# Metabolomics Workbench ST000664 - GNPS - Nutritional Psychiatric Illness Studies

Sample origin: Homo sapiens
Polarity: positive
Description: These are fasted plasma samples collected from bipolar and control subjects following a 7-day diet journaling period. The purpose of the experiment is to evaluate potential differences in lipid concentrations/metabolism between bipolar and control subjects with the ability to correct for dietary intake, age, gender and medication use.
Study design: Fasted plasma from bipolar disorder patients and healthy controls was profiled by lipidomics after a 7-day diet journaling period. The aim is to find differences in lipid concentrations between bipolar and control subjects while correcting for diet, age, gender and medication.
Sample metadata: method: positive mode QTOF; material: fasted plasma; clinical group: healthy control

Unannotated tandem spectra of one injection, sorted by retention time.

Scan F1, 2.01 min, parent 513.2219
104.1078:7%,
148.8888:6%,
184.0750:25%,
185.0761:16%,
186.0765:13%,
187.0798:6%,
195.0329:6%,
232.9844:27%,
319.1972:20%,
392.9897:4%,
393.1702:6%,
457.1554:87%,
494.3373:8%,
495.3643:6%,
495.3917:4%,
513.2189:100%

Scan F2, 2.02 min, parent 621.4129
104.1150:1%,
184.0745:6%,
185.0663:2%,
195.0418:1%,
217.0172:3%,
251.0177:2%,
304.9008:1%,
341.1674:3%,
341.1897:7%,
367.2344:2%,
385.2974:1%,
427.0171:2%,
427.2323:2%,
427.3096:2%,
465.2035:1%,
517.1803:3%,
522.3613:23%,
539.2258:1%,
561.3095:11%,
563.4428:2%,
621.4141:100%

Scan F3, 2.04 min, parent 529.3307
59.0616:1%,
86.0958:1%,
104.1083:10%,
162.9447:2%,
195.0430:3%,
217.0094:3%,
236.9868:1%,
240.0986:4%,
316.9522:1%,
327.2916:2%,
335.1196:4%,
335.1392:6%,
335.2225:12%,
433.1901:1%,
445.2078:6%,
473.1337:2%,
492.2523:4%,
492.3393:17%,
499.7833:2%,
499.7950:7%,
527.6241:4%,
529.3309:100%

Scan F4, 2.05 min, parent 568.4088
184.0735:13%,
492.3448:7%,
510.3556:100%,
568.4072:12%

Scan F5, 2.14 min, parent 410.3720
59.0626:53%,
113.1327:2%,
115.0767:3%,
149.0234:42%,
167.0334:4%,
261.1480:3%,
279.1561:3%,
375.2563:4%,
393.2281:14%,
410.3750:100%

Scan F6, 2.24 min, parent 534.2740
244.9973:6%,
321.0296:13%,
335.1667:4%,
377.0874:20%,
377.1066:6%,
433.1570:100%,
534.2776:60%

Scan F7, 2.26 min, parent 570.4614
89.0602:17%,
104.1073:5%,
133.0846:32%,
177.1118:18%,
184.0718:11%,
195.0356:8%,
221.1419:17%,
265.1645:5%,
371.2284:100%,
376.2643:5%,
376.3218:15%,
385.2132:16%,
441.2701:17%,
455.1165:41%,
455.1481:7%,
456.1395:12%,
497.3423:5%,
510.2897:10%,
511.2012:69%,
512.1947:21%,
512.2226:15%,
512.3582:8%,
512.3805:7%,
535.4509:4%,
553.3912:6%,
553.4123:4%,
553.4232:5%,
553.4407:13%

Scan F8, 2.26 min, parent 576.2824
88.0770:12%,
244.9982:2%,
321.0275:2%,
377.0835:5%,
377.0982:5%,
411.1888:2%,
412.1731:4%,
433.1550:36%,
453.1849:4%,
489.2168:3%,
516.1551:1%,
520.2256:2%,
576.2853:100%

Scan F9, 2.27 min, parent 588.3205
100.1125:14%,
377.0878:5%,
433.1534:28%,
588.3195:100%

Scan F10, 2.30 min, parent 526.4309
124.9997:4%,
184.0739:100%,
185.0772:44%,
186.0782:32%,
327.2026:18%,
508.3644:9%,
509.4069:6%

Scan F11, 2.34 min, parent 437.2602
59.0626:7%,
256.9622:4%,
295.1946:23%,
313.2029:5%,
355.2062:5%,
377.1978:100%,
395.2116:12%

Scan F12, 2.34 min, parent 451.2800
59.0622:34%,
100.1107:14%,
141.1319:5%,
153.1421:5%,
195.0257:3%,
295.1783:15%,
295.1952:14%,
295.2098:7%,
355.2558:8%,
415.2843:9%,
415.3678:17%,
416.3506:4%,
434.1554:22%,
434.3017:40%,
451.2774:100%

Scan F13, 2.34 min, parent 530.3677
86.1009:5%,
217.0199:16%,
232.9843:14%,
274.0145:9%,
274.2770:55%,
336.2150:27%,
341.3140:27%,
347.3144:34%,
410.2965:11%,
470.2020:8%,
471.2720:16%,
471.2815:21%,
471.3039:61%,
489.2262:100%

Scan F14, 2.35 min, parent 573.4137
195.0365:20%,
256.9658:7%,
317.1848:11%,
453.1820:100%,
471.1914:26%,
513.1943:10%,
513.2241:9%,
513.2570:4%,
513.3546:5%,
573.4150:81%

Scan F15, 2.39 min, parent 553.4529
59.0624:95%,
185.0718:29%,
195.0390:69%,
236.9737:36%,
251.1597:10%,
295.2029:14%,
297.2044:17%,
313.2023:14%,
359.2199:17%,
359.3280:10%,
389.1269:16%,
433.1288:38%,
455.1339:21%,
456.1407:29%,
473.2590:16%,
493.1516:13%,
493.1988:29%,
493.2295:61%,
495.3463:22%,
496.3230:13%,
496.3496:13%,
497.3324:54%,
509.1425:41%,
511.2123:18%,
512.1976:100%,
517.2730:23%,
535.3832:14%,
551.6681:19%

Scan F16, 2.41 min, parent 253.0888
59.0625:38%,
116.9678:70%,
134.9785:6%,
195.0359:100%,
253.0877:11%

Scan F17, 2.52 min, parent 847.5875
104.1083:4%,
253.0910:4%,
487.2801:12%,
546.3549:48%,
547.3581:5%,
565.3224:2%,
653.4730:4%,
763.4560:12%,
787.4368:2%,
847.5801:100%

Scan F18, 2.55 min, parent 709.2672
232.9828:6%,
324.9071:12%,
427.0132:100%,
445.0247:15%,
709.2684:97%

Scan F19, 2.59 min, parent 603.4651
321.2098:100%,
339.2220:12%,
603.4669:62%

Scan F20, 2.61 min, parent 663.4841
321.2113:100%,
339.2220:15%,
380.2448:5%,
381.2431:6%,
495.2735:6%,
603.4674:73%

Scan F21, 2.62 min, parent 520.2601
147.0199:11%,
321.0297:35%,
377.0930:100%,
433.1542:43%,
503.2315:93%,
520.2542:13%

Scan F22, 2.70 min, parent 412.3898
59.0621:100%,
100.1117:42%,
148.8909:24%,
149.0189:4%,
217.0205:21%,
218.0255:56%,
232.9838:46%,
293.0045:27%,
293.0234:14%,
311.1824:12%,
352.0372:22%,
412.3924:76%

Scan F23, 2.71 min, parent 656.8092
525.1791:7%,
526.1850:5%,
527.1851:10%,
581.2440:23%,
582.2457:10%,
583.2492:44%,
584.2554:8%,
637.3059:66%,
638.3073:7%,
639.3123:100%,
640.3129:30%,
654.3257:9%,
656.8115:12%

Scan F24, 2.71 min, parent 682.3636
469.1104:1%,
525.1608:1%,
525.1913:2%,
581.2447:12%,
622.2823:1%,
622.3352:1%,
637.3010:16%,
665.4509:1%,
680.1976:2%,
682.3630:100%

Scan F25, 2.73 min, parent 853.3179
217.0186:30%,
659.2906:61%,
853.3132:100%

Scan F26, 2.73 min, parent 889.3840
59.0631:6%,
195.0365:29%,
253.0896:100%,
695.3604:28%,
889.3847:22%

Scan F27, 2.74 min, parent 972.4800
581.2437:18%,
637.3068:100%,
654.3326:23%,
972.4799:15%

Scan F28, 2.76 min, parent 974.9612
581.2421:16%,
637.3040:100%,
638.3090:9%,
639.3170:5%,
654.3307:16%,
659.2894:80%,
974.9598:44%

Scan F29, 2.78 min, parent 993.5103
59.0648:4%,
357.1862:5%,
526.1686:4%,
581.2368:18%,
582.2318:9%,
637.3076:100%,
638.3100:44%,
654.3151:5%,
654.3360:16%,
655.3132:4%,
655.3518:14%,
659.2812:16%,
695.3594:66%,
696.3306:5%,
696.3588:27%,
696.3939:11%,
993.5000:24%

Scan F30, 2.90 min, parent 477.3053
59.0629:100%,
116.9680:12%,
195.0348:91%,
196.0374:7%,
234.8922:6%,
372.9413:5%,
401.3429:20%,
416.9634:20%,
416.9879:15%,
417.0438:36%,
417.1263:5%,
417.1561:87%,
442.3212:55%,
442.3465:13%,
460.2910:80%

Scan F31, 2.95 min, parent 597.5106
59.0625:5%,
263.2346:9%,
281.2508:39%,
299.2570:17%,
316.2719:8%,
317.2759:22%,
377.3560:5%,
404.3456:5%,
450.3713:5%,
455.1300:25%,
537.1795:6%,
537.2170:7%,
537.3300:6%,
537.3431:6%,
537.4020:4%,
538.3806:4%,
539.3840:10%,
539.4166:7%,
544.4771:23%,
544.5203:5%,
561.4830:13%,
562.4940:100%,
579.4258:7%,
579.4916:11%,
579.5035:8%,
580.4938:19%,
595.5517:5%,
597.5040:11%

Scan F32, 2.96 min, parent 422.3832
89.0604:11%,
133.0842:5%,
151.0975:21%,
195.0343:5%,
301.2718:6%,
301.2855:4%,
315.0068:4%,
319.2872:100%,
321.2043:6%,
387.3316:7%,
405.2813:6%,
405.3599:32%,
422.3797:36%

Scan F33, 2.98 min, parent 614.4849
161.1343:4%,
193.1600:5%,
245.2285:18%,
263.2375:30%,
281.2475:100%,
299.2610:29%,
317.2685:70%,
415.2541:9%,
561.4866:12%,
579.4963:26%,
597.5077:29%,
614.4825:50%

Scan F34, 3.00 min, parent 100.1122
55.0568:100%,
83.0869:70%,
100.1138:57%

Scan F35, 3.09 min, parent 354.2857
57.0729:3%,
59.0519:13%,
87.0463:12%,
101.0700:3%,
101.0960:4%,
103.0773:65%,
146.8715:3%,
148.8954:7%,
163.1373:12%,
175.1362:31%,
175.1522:5%,
180.9761:4%,
232.9804:8%,
233.9927:21%,
293.0105:11%,
294.0072:31%,
319.2498:3%,
319.2848:7%,
319.2967:3%,
337.1728:5%,
354.2888:100%

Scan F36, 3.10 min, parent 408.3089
81.0193:11%,
94.0274:6%,
164.1031:5%,
178.1200:8%,
192.1339:5%,
206.1501:7%,
220.1651:6%,
221.1749:62%,
222.1842:5%,
248.1598:5%,
250.1765:100%,
266.1734:33%,
362.3032:17%,
406.2882:21%,
408.3098:68%

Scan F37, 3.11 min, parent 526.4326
89.0598:5%,
133.0828:12%,
177.1143:7%,
184.0745:5%,
283.1667:3%,
327.2018:57%,
466.2733:3%,
467.0759:3%,
491.3475:3%,
509.3972:3%,
509.4071:4%,
524.7210:3%,
526.4276:100%

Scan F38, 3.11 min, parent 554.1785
207.0310:8%,
223.0617:22%,
266.9969:14%,
281.0519:25%,
297.0816:4%,
355.0718:69%,
371.1003:100%,
537.1559:5%,
554.1747:14%

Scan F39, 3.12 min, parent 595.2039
59.0616:38%,
59.0700:11%,
162.1364:3%,
195.0360:15%,
215.0785:5%,
391.3436:5%,
392.3703:3%,
401.1969:21%,
414.9541:7%,
414.9963:3%,
419.3865:3%,
427.3578:9%,
445.0142:14%,
472.8400:4%,
474.9592:12%,
475.2537:11%,
524.4764:21%,
534.8708:4%,
534.9850:4%,
542.4475:13%,
542.4865:4%,
560.4733:79%,
577.4676:6%,
577.4911:12%,
578.4737:27%,
578.5038:39%,
595.2049:100%

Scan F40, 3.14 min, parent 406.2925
121.1111:11%,
195.0482:19%,
207.0263:30%,
212.1197:5%,
223.0656:13%,
239.9132:11%,
248.1658:32%,
266.1758:11%,
281.0499:34%,
283.2686:45%,
284.0235:6%,
299.0873:12%,
302.0344:6%,
343.9678:19%,
345.8681:6%,
346.0224:100%,
389.1132:7%,
389.2803:20%,
389.3022:44%,
406.2869:82%

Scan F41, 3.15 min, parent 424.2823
71.0980:2%,
89.0643:5%,
113.1340:2%,
133.0929:5%,
149.0238:5%,
167.0312:5%,
177.1149:2%,
222.1281:11%,
230.2471:6%,
237.1485:29%,
239.1513:27%,
266.1510:12%,
319.9322:2%,
323.2258:28%,
407.2998:6%,
407.3307:12%,
407.3495:42%,
422.2590:13%,
422.2831:2%,
424.2820:100%

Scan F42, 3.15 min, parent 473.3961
88.0770:99%,
116.9658:13%,
195.0364:100%,
201.0401:5%,
228.1921:5%,
237.0833:35%,
279.0949:60%,
279.1136:18%,
413.0348:15%,
413.2542:11%

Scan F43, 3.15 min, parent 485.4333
83.0867:5%,
100.1132:54%,
323.2236:2%,
485.4363:100%

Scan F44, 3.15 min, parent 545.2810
91.0613:4%,
98.9821:4%,
152.9841:17%,
183.0396:41%,
229.0013:100%,
272.0548:20%,
355.8833:8%,
379.1073:31%,
435.1623:88%,
435.1821:42%,
435.2170:7%,
545.2793:66%

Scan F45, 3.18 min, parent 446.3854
59.0625:100%,
60.0595:8%,
60.0682:8%,
133.0898:11%,
281.2479:89%,
299.2611:8%,
323.9045:18%,
366.3203:14%,
373.2584:19%,
405.2352:5%,
405.3070:20%,
428.3622:34%,
428.3828:51%,
429.3338:8%,
429.3564:10%

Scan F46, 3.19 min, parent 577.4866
59.0625:5%,
116.9723:5%,
177.1136:8%,
195.0329:27%,
232.9771:11%,
232.9915:14%,
279.2404:5%,
383.0492:6%,
383.2274:7%,
405.3574:6%,
435.3599:6%,
503.2377:14%,
505.4483:8%,
517.2422:5%,
517.2562:19%,
517.2661:11%,
517.3420:17%,
517.3725:13%,
523.4214:11%,
523.4344:11%,
541.2308:7%,
541.4426:11%,
541.4797:9%,
559.4722:100%

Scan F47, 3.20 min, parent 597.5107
59.0645:10%,
119.0876:9%,
133.1036:9%,
137.0931:9%,
147.1187:31%,
159.1157:8%,
165.0916:79%,
171.1147:8%,
173.1328:16%,
195.1125:11%,
219.1711:13%,
239.1715:13%,
281.2489:16%,
285.1862:10%,
293.1907:9%,
363.2276:9%,
403.3173:9%,
404.3484:10%,
429.3741:24%,
526.4729:9%,
544.4722:14%,
561.5064:10%,
562.4955:100%,
579.3741:18%,
579.4109:17%,
579.4813:12%,
579.5142:11%,
580.4985:40%

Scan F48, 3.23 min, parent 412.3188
100.1127:13%,
107.0715:5%,
148.8869:6%,
217.0162:84%,
218.0213:100%,
232.9778:16%,
232.9937:6%,
275.2592:24%,
293.0019:18%,
330.2463:6%,
352.0420:9%,
352.3094:23%,
395.2977:5%,
412.3215:21%

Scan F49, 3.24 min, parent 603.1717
59.0638:13%,
91.0554:5%,
215.0155:7%,
217.0181:14%,
240.0854:4%,
240.1029:5%,
259.0491:7%,
259.0680:38%,
277.0780:7%,
409.0115:6%,
409.0358:17%,
409.3141:6%,
427.0014:6%,
427.0129:17%,
439.1797:3%,
439.2044:29%,
481.2061:7%,
481.2266:22%,
481.2625:9%,
483.2061:26%,
483.2271:18%,
499.2629:7%,
543.2112:12%,
543.2565:26%,
545.1025:7%,
545.1258:15%,
545.1899:5%,
603.1754:100%

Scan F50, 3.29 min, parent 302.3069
135.1204:10%,
155.1124:33%,
161.1309:100%,
241.2368:14%,
267.1557:29%,
285.3050:44%

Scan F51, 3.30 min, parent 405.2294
59.0625:5%,
163.1428:1%,
193.1598:1%,
195.0396:13%,
217.0163:9%,
323.2206:29%,
341.2425:14%,
345.2142:14%,
345.2255:9%,
363.2460:4%,
405.2250:100%
